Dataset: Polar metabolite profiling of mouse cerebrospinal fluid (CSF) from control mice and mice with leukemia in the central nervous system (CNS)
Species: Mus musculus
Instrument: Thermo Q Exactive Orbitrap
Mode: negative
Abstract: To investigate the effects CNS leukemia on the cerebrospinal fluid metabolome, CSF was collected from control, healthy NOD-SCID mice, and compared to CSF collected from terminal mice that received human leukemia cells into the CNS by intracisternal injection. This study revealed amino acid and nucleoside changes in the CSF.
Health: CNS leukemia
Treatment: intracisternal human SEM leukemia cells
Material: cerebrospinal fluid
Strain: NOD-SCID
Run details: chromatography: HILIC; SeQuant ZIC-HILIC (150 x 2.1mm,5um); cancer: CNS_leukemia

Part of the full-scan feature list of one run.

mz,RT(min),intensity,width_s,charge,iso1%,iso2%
321.064,8.96,7.9e5,5,-,-,-
332.092,8.96,7.1e5,10,-,-,-
325.998,8.96,6.0e5,14,-,-,-
479.067,8.96,5.9e5,6,-,-,-
333.019,8.96,5.6e5,5,-,-,-
393.080,8.96,5.4e5,8,-,-,-
381.014,8.96,5.1e5,6,-,-,-
255.992,8.96,4.8e5,8,-,-,-
387.077,8.96,4.5e5,5,-,-,-
288.073,8.96,4.5e5,5,-,-,-
358.051,8.96,4.1e5,5,-,-,-
391.089,8.98,1.3e6,13,-,-,-
165.035,8.99,4.5e6,11,-,-,-
345.068,8.99,3.3e6,10,-,-,-
165.031,8.99,2.9e6,11,-,-,-
353.071,8.99,2.5e6,11,-,-,-
164.984,8.99,2.1e6,10,-,-,-
218.033,8.99,1.9e6,11,-,-,-
327.057,8.99,1.8e6,11,-,-,-
215.020,8.99,1.1e6,13,-,-,-
215.021,8.99,9.0e5,21,-,-,-
235.065,8.99,8.3e5,10,-,-,-
273.073,8.99,7.6e5,8,-,-,-
295.067,8.99,7.0e5,8,-,-,-
338.099,8.99,6.9e5,3,-,-,-
396.971,8.99,5.7e5,6,-,-,-
338.908,8.99,5.7e5,7,-,-,-
227.020,8.99,5.6e5,5,-,-,-
370.089,8.99,5.0e5,5,-,-,-
527.089,8.99,4.9e5,5,-,-,-
405.097,8.99,4.2e5,3,-,-,-
319.079,8.99,4.0e5,17,-,-,-
339.102,9.01,5.2e5,15,-,-,-
373.045,9.02,3.7e6,9,1,22,-
287.041,9.02,3.5e6,14,1,19,-
263.041,9.02,2.2e6,56,-,-,-
331.073,9.02,2.2e6,15,-,-,-
320.063,9.02,1.7e6,12,-,-,-
393.068,9.02,1.7e6,24,-,-,-
294.055,9.02,1.5e6,19,-,-,-
249.025,9.02,1.4e6,13,-,-,-
347.063,9.02,1.3e6,11,-,-,-
233.067,9.02,1.1e6,13,-,-,-
535.097,9.02,7.7e5,7,1,44,-
118.023,9.02,7.4e5,10,-,-,-
169.062,9.02,7.1e5,8,-,-,-
381.104,9.02,6.9e5,10,-,-,-
315.036,9.02,6.8e5,5,-,-,-
363.094,9.02,6.8e5,13,-,-,-
183.030,9.02,6.6e5,11,-,-,-
224.996,9.02,6.4e5,5,-,-,-
351.056,9.02,6.2e5,8,-,-,-
84.770,9.02,6.1e5,6,-,-,-
284.041,9.02,6.0e5,11,-,-,-
358.071,9.02,5.4e5,8,-,-,-
222.062,9.02,5.3e5,7,-,-,-
483.117,9.02,5.1e5,19,-,-,-
349.040,9.02,4.7e5,8,-,-,-
272.041,9.02,4.5e5,5,-,-,-
519.105,9.02,4.4e5,5,-,-,-
346.071,9.02,4.1e5,6,-,-,-
355.035,9.04,2.4e6,8,-,-,-
343.042,9.04,2.3e6,12,-,-,-
368.089,9.04,9.4e5,8,-,-,-
309.916,9.04,8.1e5,13,-,-,-
369.085,9.04,2.8e6,10,-,-,-
262.057,9.04,2.7e6,14,1,16,-
165.051,9.04,2.0e6,8,-,-,-
223.046,9.04,1.2e6,21,-,-,-
165.055,9.04,1.1e6,8,-,-,-
369.014,9.04,1.0e6,12,-,-,-
451.022,9.04,9.7e5,7,-,-,-
280.068,9.04,9.4e5,13,-,-,-
294.083,9.04,9.4e5,8,-,-,-
497.096,9.04,8.7e5,19,1,13,-
363.057,9.04,7.3e5,19,-,-,-
396.025,9.04,7.0e5,11,-,-,-
185.987,9.04,6.2e5,8,-,-,-
417.068,9.04,5.8e5,10,-,-,-
366.073,9.04,5.5e5,14,-,-,-
359.120,9.04,5.2e5,10,-,-,-
238.065,9.04,5.1e5,6,-,-,-
365.073,9.04,4.8e5,14,-,-,-
245.078,9.04,4.8e5,6,-,-,-
321.094,9.04,4.6e5,5,-,-,-
366.970,9.04,4.4e5,3,-,-,-
267.072,9.04,4.4e5,8,-,-,-
319.031,9.04,4.0e5,3,-,-,-
351.094,9.06,2.2e6,13,-,-,-
397.080,9.06,5.7e5,17,-,-,-
193.035,9.07,1.8e6,16,-,-,-
165.097,9.07,1.4e6,10,-,-,-
377.073,9.07,9.9e5,40,-,-,-
207.051,9.07,9.3e5,19,-,-,-
355.059,9.07,9.3e5,8,-,-,-
214.049,9.07,7.3e5,11,-,-,-
383.064,9.07,6.2e5,14,-,-,-
509.096,9.07,4.6e5,19,-,-,-
337.077,9.07,4.1e5,5,-,-,-
246.062,9.09,7.9e5,11,-,-,-
257.982,9.10,5.1e6,5,-,-,-
306.053,9.10,4.5e6,3,-,-,-
169.992,9.10,3.3e6,19,-,-,-
364.992,9.10,2.9e6,3,-,-,-
142.015,9.10,2.9e6,32,-,-,-
278.057,9.10,2.5e6,3,-,-,-
145.008,9.10,2.0e6,5,-,-,-
586.993,9.10,2.0e6,5,-,-,-
352.094,9.10,1.9e6,12,-,-,-
152.989,9.10,1.7e6,5,-,-,-
350.976,9.10,1.6e6,3,-,-,-
362.042,9.10,1.5e6,4,-,-,-
426.938,9.10,1.4e6,4,-,-,-
351.074,9.10,1.2e6,11,-,-,-
428.030,9.10,1.2e6,16,-,-,-
192.052,9.10,1.2e6,11,-,-,-
162.041,9.10,1.1e6,38,-,-,-
527.044,9.10,9.6e5,6,-,-,-
371.030,9.10,9.5e5,5,-,-,-
130.015,9.10,9.2e5,60,-,-,-
343.033,9.10,9.2e5,11,-,-,-
324.094,9.10,8.7e5,5,-,-,-
269.014,9.10,8.3e5,12,-,-,-
353.019,9.10,7.1e5,3,-,-,-
202.036,9.10,6.1e5,25,-,-,-
184.062,9.10,6.1e5,53,-,-,-
181.072,9.10,5.9e5,8,-,-,-
104.035,9.10,5.7e5,11,-,-,-
137.025,9.10,5.4e5,11,-,-,-
127.040,9.10,5.1e5,10,-,-,-
151.994,9.10,4.1e5,37,-,-,-
481.065,9.10,4.1e5,5,-,-,-
244.046,9.10,4.1e5,8,-,-,-
381.049,9.11,4.3e5,8,-,-,-
143.035,9.12,3.8e6,30,-,-,-
161.046,9.12,3.3e6,19,-,-,-
438.094,9.12,3.2e6,10,-,-,-
291.072,9.12,2.7e6,21,-,-,-
467.086,9.12,2.7e6,16,-,-,-
440.095,9.12,2.0e6,10,-,-,-
367.070,9.12,1.9e6,11,-,-,-
131.035,9.12,1.4e6,32,-,-,-
466.089,9.12,7.7e5,12,-,-,-
361.078,9.12,7.7e5,11,-,-,-
322.087,9.12,7.2e5,11,-,-,-
457.084,9.12,6.9e5,13,-,-,-
523.112,9.12,6.4e5,8,-,-,-
481.101,9.12,5.8e5,10,-,-,-
469.120,9.12,5.1e5,10,-,-,-
100.012,9.12,4.9e5,16,-,-,-
469.101,9.12,4.8e5,6,-,-,-
239.020,9.12,4.8e5,13,-,-,-
299.041,9.12,4.5e5,10,-,-,-
411.095,9.14,1.8e6,16,1,18,-
377.054,9.14,1.1e6,8,-,-,-
451.090,9.14,5.0e5,18,-,-,-
281.031,9.14,4.8e5,11,-,-,-
321.083,9.15,4.9e6,11,-,-,-
381.085,9.15,2.0e6,8,1,6,-
418.068,9.15,1.6e6,8,-,-,-
453.106,9.15,1.1e6,8,-,-,-
453.070,9.15,1.0e6,11,-,-,-
293.069,9.15,9.5e5,15,-,-,-
221.030,9.15,9.1e5,13,-,-,-
260.041,9.15,8.8e5,7,-,-,-
233.030,9.15,8.7e5,19,-,-,-
325.059,9.15,7.2e5,10,-,-,-
421.080,9.15,6.8e5,21,-,-,-
253.057,9.15,6.7e5,8,-,-,-
364.070,9.15,6.4e5,11,-,-,-
433.044,9.15,5.9e5,8,-,-,-
468.089,9.15,5.4e5,11,-,-,-
269.031,9.15,5.3e5,8,-,-,-
267.061,9.15,5.3e5,11,-,-,-
232.046,9.15,4.9e5,5,-,-,-
149.046,9.15,4.9e5,10,-,-,-
171.041,9.15,4.8e5,19,-,-,-
348.094,9.15,4.2e5,5,-,-,-
435.079,9.17,4.1e6,17,1,27,53
246.034,9.17,1.7e6,22,-,-,-
385.042,9.17,1.4e6,10,1,19,-
304.068,9.17,1.0e6,19,-,-,-
391.052,9.17,8.6e5,28,-,-,-
441.095,9.17,5.0e5,10,-,-,-
380.065,9.17,4.9e5,17,-,-,-
282.062,9.18,7.4e5,13,-,-,-
325.126,9.18,5.5e5,10,-,-,-
519.080,9.18,5.1e5,10,-,-,-
323.079,9.19,5.3e5,13,-,-,-
357.047,9.20,1.9e6,16,-,-,-
266.088,9.20,1.2e6,27,-,-,-
199.991,9.20,1.0e6,81,-,-,-
407.064,9.20,9.7e5,15,-,-,-
549.091,9.20,7.2e5,8,-,-,-
206.031,9.20,7.1e5,48,-,-,-
263.022,9.20,5.9e5,10,-,-,-
334.059,9.20,5.2e5,11,-,-,-
249.043,9.20,4.3e5,8,-,-,-
247.035,9.20,4.2e5,10,-,-,-
379.033,9.22,2.7e6,16,1,14,-
353.993,9.22,1.1e6,14,-,-,-
328.068,9.22,9.5e5,17,-,-,-
464.073,9.22,4.8e5,14,-,-,-
396.961,9.23,5.2e6,3,1,16,-
379.070,9.23,2.7e6,10,-,-,-
465.070,9.23,2.1e6,14,-,-,-
257.982,9.23,1.8e6,3,-,-,-
277.038,9.23,1.5e6,31,-,-,-
350.082,9.23,1.4e6,33,-,-,-
389.054,9.23,1.3e6,13,-,-,-
165.020,9.23,1.1e6,21,-,-,-
378.074,9.23,1.0e6,7,-,-,-
145.008,9.23,9.3e5,10,-,-,-
197.977,9.23,7.9e5,27,-,-,-
378.037,9.23,7.0e5,14,-,-,-
308.981,9.23,6.8e5,4,-,-,-
339.037,9.23,6.4e5,13,-,-,-
349.023,9.23,6.1e5,10,-,-,-
97.030,9.23,5.8e5,11,-,-,-
173.046,9.23,5.7e5,14,-,-,-
586.993,9.23,5.5e5,5,-,-,-
214.049,9.23,5.5e5,10,-,-,-
134.988,9.23,4.2e5,11,-,-,-
112.052,9.25,1.4e6,54,-,-,-
158.046,9.25,1.2e6,35,-,-,-
202.072,9.25,6.2e5,24,-,-,-
118.999,9.25,5.4e5,16,-,-,-
444.047,9.25,4.5e5,13,-,-,-
391.069,9.25,4.4e5,19,-,-,-
164.036,9.25,4.1e5,6,-,-,-
372.050,9.25,4.1e5,6,-,-,-
127.051,9.28,4.5e6,13,-,-,-
383.048,9.28,3.6e6,11,1,13,-
264.073,9.28,3.3e6,17,-,-,-
141.020,9.28,2.0e6,88,-,-,-
445.044,9.28,2.0e6,13,-,-,-
130.999,9.28,1.8e6,29,-,-,-
142.051,9.28,1.2e6,49,-,-,-
395.064,9.28,1.2e6,16,1,8,-
392.037,9.28,1.1e6,11,-,-,-
112.040,9.28,9.0e5,51,-,-,-
115.040,9.28,8.8e5,57,-,-,-
191.011,9.28,8.0e5,10,-,-,-
406.071,9.28,6.9e5,24,-,-,-
191.028,9.28,5.7e5,8,-,-,-
425.004,9.28,5.5e5,10,-,-,-
87.045,9.28,5.4e5,10,-,-,-
304.036,9.28,5.3e5,16,-,-,-
121.030,9.28,5.1e5,14,-,-,-
132.868,9.28,5.0e5,6,-,-,-
276.041,9.28,4.4e5,6,-,-,-
390.037,9.31,1.7e6,10,-,-,-
362.042,9.31,1.5e6,17,-,-,-
218.050,9.31,1.4e6,11,-,-,-
338.045,9.31,1.3e6,10,-,-,-
113.036,9.31,1.2e6,13,-,-,-
417.049,9.31,1.2e6,15,1,25,-
163.052,9.31,7.4e5,22,-,-,-
179.046,9.31,4.8e5,16,-,-,-
342.062,9.31,4.6e5,10,-,-,-
338.017,9.31,4.3e5,10,-,-,-
265.076,9.31,4.1e5,11,-,-,-
364.042,9.33,7.6e5,15,-,-,-
160.062,9.33,1.7e6,25,-,-,-
82.030,9.33,1.3e6,59,-,-,-
163.061,9.33,1.1e6,84,-,-,-
147.056,9.33,8.8e5,43,-,-,-
279.072,9.33,5.9e5,15,-,-,-
172.062,9.33,5.8e5,6,-,-,-
111.020,9.33,4.9e5,11,-,-,-
390.049,9.33,4.7e5,13,-,-,-
271.004,9.33,4.0e5,9,-,-,-
123.056,9.36,3.6e6,108,-,-,-
125.024,9.36,3.4e6,76,-,-,-
374.042,9.36,2.6e6,13,-,-,-
121.041,9.36,2.2e6,116,-,-,-
175.016,9.36,2.0e6,6,-,-,-
305.033,9.36,1.7e6,43,-,-,-
307.067,9.36,1.6e6,19,-,-,-
449.075,9.36,1.1e6,12,-,-,-
345.028,9.36,1.1e6,16,-,-,-
421.063,9.36,1.0e6,15,1,9,-
168.030,9.36,7.7e5,22,-,-,-
300.073,9.36,6.3e5,11,-,-,-
156.030,9.36,5.5e5,51,-,-,-
125.036,9.36,4.5e5,13,-,-,-
378.049,9.36,4.1e5,13,-,-,-
350.063,9.36,4.1e5,10,-,-,-
318.052,9.36,4.1e5,11,-,-,-
125.995,9.36,4.0e5,8,-,-,-
349.060,9.39,3.0e6,13,-,-,-
319.048,9.39,1.9e6,13,-,-,-
151.051,9.39,1.5e6,126,-,-,-
376.042,9.39,1.3e6,13,1,19,-
300.040,9.39,1.2e6,8,-,-,-
129.039,9.39,1.1e6,67,-,-,-
126.003,9.39,9.1e5,11,-,-,-
393.079,9.39,8.7e5,8,-,-,-
139.051,9.39,6.8e5,30,-,-,-
123.009,9.39,5.3e5,13,-,-,-
133.041,9.39,5.0e5,46,-,-,-
340.061,9.39,4.9e5,14,-,-,-
145.051,9.39,4.5e5,14,-,-,-
97.030,9.39,4.3e5,21,-,-,-
411.079,9.39,4.2e5,16,-,-,-
339.058,9.41,4.4e6,14,-,-,-
177.029,9.41,4.3e6,14,-,-,-
355.053,9.41,2.2e6,13,1,13,-
140.035,9.41,2.1e6,59,-,-,-
347.043,9.41,2.0e6,13,-,-,-
359.043,9.41,1.4e6,11,-,-,-
341.073,9.41,1.2e6,12,-,-,-
379.053,9.41,9.0e5,10,-,-,-
174.017,9.41,8.9e5,8,-,-,-
348.063,9.41,8.2e5,10,-,-,-
175.086,9.41,8.0e5,10,-,-,-
387.038,9.41,6.3e5,21,-,-,-
166.070,9.41,5.9e5,25,-,-,-
429.049,9.41,5.7e5,13,-,-,-
116.007,9.41,5.3e5,13,-,-,-
100.988,9.41,4.9e5,13,-,-,-
108.046,9.41,4.9e5,30,-,-,-
265.020,9.41,4.5e5,8,-,-,-
125.044,9.41,4.2e5,35,-,-,-
199.073,9.41,4.2e5,6,-,-,-
156.001,9.41,4.0e5,10,-,-,-
297.026,9.43,7.9e5,14,-,-,-
351.057,9.44,3.2e6,10,-,-,-
317.033,9.44,3.2e6,13,-,-,-
175.017,9.44,2.2e6,13,-,-,-
175.032,9.44,1.9e6,8,-,-,-
423.079,9.44,1.3e6,32,-,-,-
186.004,9.44,1.0e6,13,-,-,-
349.042,9.44,9.7e5,15,-,-,-
201.021,9.44,9.6e5,14,-,-,-
278.999,9.44,9.5e5,8,-,-,-
174.963,9.44,7.3e5,10,-,-,-
135.024,9.44,7.2e5,6,-,-,-
361.023,9.44,7.2e5,58,-,-,-
211.002,9.44,5.6e5,11,-,-,-
394.064,9.44,5.5e5,12,-,-,-
381.094,9.44,5.4e5,16,-,-,-
203.056,9.44,5.2e5,6,-,-,-
149.036,9.44,5.0e5,25,-,-,-
358.048,9.44,4.6e5,10,-,-,-
382.064,9.44,4.5e5,10,-,-,-
346.048,9.44,4.1e5,11,-,-,-
165.067,9.47,5.0e6,64,-,-,-
136.040,9.47,1.0e6,89,-,-,-
316.036,9.47,7.7e5,16,-,-,-
154.051,9.47,6.7e5,46,-,-,-
289.038,9.47,5.3e5,19,-,-,-
212.057,9.47,4.7e5,27,-,-,-
366.069,9.47,4.1e5,13,-,-,-
373.042,9.47,4.0e5,24,-,-,-
507.081,9.49,4.5e5,12,-,-,-
187.025,9.49,2.4e6,18,-,-,-
200.057,9.49,2.1e6,16,-,-,-
226.036,9.49,1.2e6,11,-,-,-
563.987,9.49,1.1e6,19,1,38,-
297.883,9.49,6.5e5,50,-,-,-
183.078,9.49,4.5e5,13,-,-,-
152.035,9.52,1.0e6,37,-,-,-
391.089,9.52,8.5e5,29,-,-,-
276.044,9.52,5.6e5,8,-,-,-
453.102,9.52,5.4e5,11,-,-,-
153.990,9.52,5.0e5,37,-,-,-
145.008,9.52,4.9e5,8,-,-,-
100.987,9.52,4.4e5,8,-,-,-
96.978,9.52,4.2e5,10,-,-,-
156.996,9.52,4.1e5,13,-,-,-
169.014,9.55,2.2e6,18,-,-,-
345.058,9.55,2.1e6,21,1,21,-
153.067,9.55,2.0e6,107,-,-,-
406.010,9.55,1.7e6,18,-,-,-
324.066,9.55,7.4e5,12,-,-,-
393.049,9.55,7.4e5,13,-,-,-
188.057,9.55,7.2e5,16,-,-,-
228.052,9.55,6.8e5,25,-,-,-
211.025,9.55,6.6e5,73,-,-,-
218.067,9.55,5.9e5,16,-,-,-
166.015,9.55,4.6e5,26,-,-,-
385.063,9.57,3.2e6,13,1,12,-
292.040,9.57,9.1e5,12,1,22,-
380.093,9.57,2.5e6,26,-,-,-
225.100,9.57,2.1e6,12,-,-,-
327.048,9.57,1.6e6,20,-,-,-
275.022,9.57,7.2e5,20,-,-,-
135.035,9.57,6.7e5,11,-,-,-
255.063,9.57,5.9e5,12,-,-,-
189.004,9.57,5.5e5,14,-,-,-
189.041,9.57,5.4e5,24,-,-,-
123.009,9.57,4.0e5,11,-,-,-
329.052,9.60,1.7e6,19,-,-,-
332.032,9.60,1.3e6,23,-,-,-
171.030,9.60,1.1e6,73,-,-,-
337.078,9.60,4.8e5,26,-,-,-
200.986,9.60,4.7e5,27,-,-,-
291.073,9.63,4.9e6,13,1,11,-
333.028,9.63,4.7e6,32,1,11,-
